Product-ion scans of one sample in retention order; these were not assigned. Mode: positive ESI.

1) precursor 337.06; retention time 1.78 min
63.9339 [34.18] / 95.8856 [2.53] / 97.0287 [24.43] / 127.0390 [2.56] / 135.0443 [2.18] / 139.0385 [8.49] / 145.0279 [2.10] / 151.0390 [2.23] / 153.0180 [9.70] / 163.0388 [15.09] / 165.0177 [4.50] / 175.0376 [2.57] / 179.0336 [2.35] / 191.0330 [2.32] / 195.0288 [100.00] / 196.0324 [2.23] / 217.0492 [3.15] / 229.0493 [2.88] / 233.0446 [2.09] / 245.0423 [6.17] / 247.0623 [2.89] / 257.0457 [2.52] / 273.0404 [2.54] / 277.7802 [2.28] / 290.0388 [4.00] / 301.0343 [4.46] / 319.0453 [2.72] / 332.8001 [2.08]

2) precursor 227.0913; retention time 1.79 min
85.0654 [4.10] / 93.0702 [8.12] / 103.0546 [2.31] / 107.0494 [3.07] / 114.0914 [2.94] / 121.0650 [78.71] / 122.0683 [2.65] / 123.0445 [3.69] / 140.0467 [14.62] / 149.0597 [30.86] / 149.0963 [2.28] / 155.0702 [8.69] / 159.0549 [7.06] / 165.0069 [2.40] / 166.0079 [2.61] / 166.0620 [2.80] / 167.0033 [5.59] / 177.0546 [100.00] / 178.0578 [6.52] / 181.0859 [41.58] / 182.0895 [2.70] / 191.1064 [2.50] / 209.0805 [3.38]

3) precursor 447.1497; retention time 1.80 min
53.0394 [5.85] / 63.9525 [12.48] / 69.0341 [11.45] / 81.0339 [15.26] / 85.0289 [22.62] / 95.0496 [20.32] / 97.0288 [11.44] / 99.0442 [5.89] / 109.0287 [34.28] / 123.0441 [15.99] / 125.0234 [17.07] / 127.0391 [29.59] / 139.0389 [92.48] / 140.0423 [4.28] / 145.0496 [4.28] / 151.0389 [100.00] / 152.0421 [4.03] / 165.0546 [48.10] / 167.0338 [36.06] / 169.0493 [5.13] / 175.0388 [2.04] / 187.0603 [10.89] / 193.0496 [18.25] / 211.0599 [22.17] / 229.0709 [3.15]

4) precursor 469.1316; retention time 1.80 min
163.0009 [2.48] / 191.0314 [8.46] / 195.0263 [100.00] / 227.0523 [42.36] / 233.0419 [69.19] / 234.0450 [2.33] / 265.0678 [48.51] / 266.0710 [2.17] / 297.0943 [6.65] / 469.1322 [26.29]

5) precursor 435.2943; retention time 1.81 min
63.8886 [11.10] / 64.8876 [0.54] / 77.9542 [0.58] / 79.9511 [0.54] / 114.0912 [1.02] / 136.8951 [0.53] / 194.2400 [0.67] / 195.0296 [0.87] / 344.2515 [0.61] / 435.2939 [100.00]

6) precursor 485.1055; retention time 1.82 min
62.9107 [3.21] / 79.8709 [3.45] / 96.0813 [4.11] / 114.0914 [100.00] / 131.1187 [3.73] / 209.1661 [6.02] / 211.1867 [4.30] / 227.1753 [32.01] / 228.1596 [24.85] / 244.2030 [4.30] / 340.2597 [16.61] / 373.3735 [4.09] / 407.8836 [4.01]

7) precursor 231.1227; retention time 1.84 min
55.0185 [2.60] / 55.0549 [15.88] / 57.0342 [13.26] / 67.0549 [2.04] / 69.0704 [15.32] / 79.0547 [2.37] / 83.0860 [100.00] / 84.0893 [2.84] / 87.0808 [2.35] / 93.0702 [4.32] / 95.0858 [2.89] / 111.0806 [39.58] / 121.0649 [3.49] / 129.0911 [5.41] / 139.0754 [6.74] / 157.0858 [17.47] / 175.0963 [13.67] / 231.1224 [5.01]

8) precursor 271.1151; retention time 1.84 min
63.9528 [40.65] / 79.0221 [2.74] / 120.9383 [2.44] / 205.9586 [2.55] / 215.0767 [12.46] / 233.0871 [17.88] / 246.1702 [2.45] / 247.0264 [11.23] / 271.1151 [100.00]

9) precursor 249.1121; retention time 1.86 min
128.0622 [5.87] / 129.0699 [21.61] / 131.0855 [33.59] / 133.0650 [4.83] / 141.0698 [5.43] / 143.0854 [7.65] / 144.0570 [6.74] / 145.0648 [6.19] / 153.0697 [4.90] / 157.0647 [17.54] / 159.0804 [72.85] / 160.0838 [3.44] / 161.0961 [23.25] / 169.0762 [5.79] / 170.0723 [7.12] / 171.0802 [13.92] / 173.0595 [6.78] / 174.0675 [3.91] / 175.0754 [5.98] / 187.0753 [53.22] / 188.0808 [5.68] / 189.0908 [28.00] / 198.0671 [4.80] / 199.0751 [10.55] / 203.0702 [6.44] / 204.0780 [31.86] / 205.0850 [5.65] / 206.0937 [3.69] / 216.0780 [13.06] / 218.0940 [5.02] / 219.1013 [3.92] / 221.0815 [3.95] / 221.1167 [8.17] / 231.1015 [22.19] / 234.0882 [4.30] / 249.1119 [100.00]

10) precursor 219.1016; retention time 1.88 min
61.0112 [4.90] / 129.0699 [15.04] / 131.0492 [6.67] / 131.0856 [31.30] / 134.9561 [8.81] / 141.0699 [17.14] / 144.0568 [3.73] / 150.9512 [6.51] / 157.0110 [10.16] / 157.0647 [21.11] / 158.0722 [7.30] / 159.0064 [18.19] / 159.0441 [5.37] / 159.0804 [34.57] / 160.0520 [3.57] / 161.0960 [3.17] / 169.0645 [13.20] / 170.0717 [5.63] / 174.0674 [45.36] / 175.0751 [16.21] / 186.0675 [14.00] / 187.0750 [3.68] / 188.0827 [2.75] / 189.0909 [100.00] / 190.0946 [7.32] / 191.1059 [6.04] / 192.9620 [7.64] / 201.0909 [41.02] / 219.1015 [43.80]

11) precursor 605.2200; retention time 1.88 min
123.8587 [3.62] / 151.0385 [5.45] / 397.1232 [25.17] / 590.2025 [4.71] / 605.2221 [100.00]

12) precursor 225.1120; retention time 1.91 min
62.0192 [4.42] / 91.0548 [2.06] / 93.0706 [4.60] / 95.0494 [3.16] / 105.0700 [2.62] / 121.0653 [3.51] / 133.0652 [4.25] / 135.0804 [5.87] / 137.0116 [11.80] / 146.9953 [6.25] / 150.0673 [7.59] / 151.0752 [100.00] / 152.0785 [5.96] / 153.0550 [4.75] / 155.0223 [3.54] / 162.0674 [19.27] / 165.0066 [34.45] / 165.0544 [7.30] / 165.0909 [51.56] / 166.0068 [6.01] / 166.0951 [4.58] / 167.0701 [44.85] / 168.0779 [32.50] / 176.0835 [5.26] / 178.0639 [2.79] / 181.0862 [5.40] / 182.0924 [4.05] / 183.0176 [6.20] / 183.1016 [7.76] / 192.0780 [9.81] / 193.0859 [32.91] / 194.0928 [6.54] / 195.1008 [3.48] / 210.0887 [15.15] / 225.1121 [15.01]

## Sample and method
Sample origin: Euphorbiaceae
Instrument: Q-Exactive Plus
Preparation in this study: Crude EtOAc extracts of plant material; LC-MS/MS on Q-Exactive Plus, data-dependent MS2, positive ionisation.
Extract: ethyl acetate
Setting: New Caledonia
Method: Q-Exactive Plus, ddMS2, positive mode
Material: plant crude extract
Title: New Caledonian Euphorbiaceae part2
